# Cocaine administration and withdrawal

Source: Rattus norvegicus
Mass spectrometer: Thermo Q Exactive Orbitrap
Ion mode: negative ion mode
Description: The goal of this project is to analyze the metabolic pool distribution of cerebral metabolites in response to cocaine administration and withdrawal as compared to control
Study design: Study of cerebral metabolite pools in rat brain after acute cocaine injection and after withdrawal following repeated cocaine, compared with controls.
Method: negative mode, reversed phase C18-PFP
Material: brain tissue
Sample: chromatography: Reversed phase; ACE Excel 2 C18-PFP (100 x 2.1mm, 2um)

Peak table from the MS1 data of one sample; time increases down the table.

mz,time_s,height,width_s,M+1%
391.2,196,6.7e3,6,40
302.2,196,5.0e3,2,-
337.1,196,2.9e4,3,27
800.8,196,9.2e3,4,61
390.3,196,6.6e3,4,-
320.1,197,7.3e3,4,-
943.7,197,6.7e3,4,-
197.0,198,8.7e3,3,-
969.6,198,6.7e3,4,-
341.2,198,5.1e3,4,-
322.2,198,7.1e3,2,-
982.7,199,1.0e4,3,-
975.3,199,5.1e3,3,-
476.2,199,1.5e4,2,29
243.1,199,1.2e4,2,-
240.1,199,6.7e3,2,-
407.2,199,4.9e3,2,-
862.2,200,9.3e3,4,-
986.8,200,5.7e3,4,-
862.7,201,8.7e3,3,-
304.2,201,2.1e4,2,20
405.3,201,7.8e3,3,39
326.2,201,6.2e3,2,-
868.0,201,6.2e3,5,-
359.3,201,5.9e3,3,-
350.2,202,3.0e4,2,12
372.2,202,6.9e3,3,-
689.2,202,5.9e3,2,-
493.3,202,5.3e3,3,-
553.0,202,8.1e3,3,-
796.9,202,7.9e3,4,-
896.8,202,5.7e3,3,-
292.2,203,1.1e4,2,31
633.5,203,5.9e3,5,-
314.2,203,5.3e3,6,-
190.1,203,2.1e4,2,17
431.2,203,1.8e4,2,25
460.2,203,1.2e4,2,28
597.4,203,5.2e3,3,-
796.6,204,6.0e3,5,-
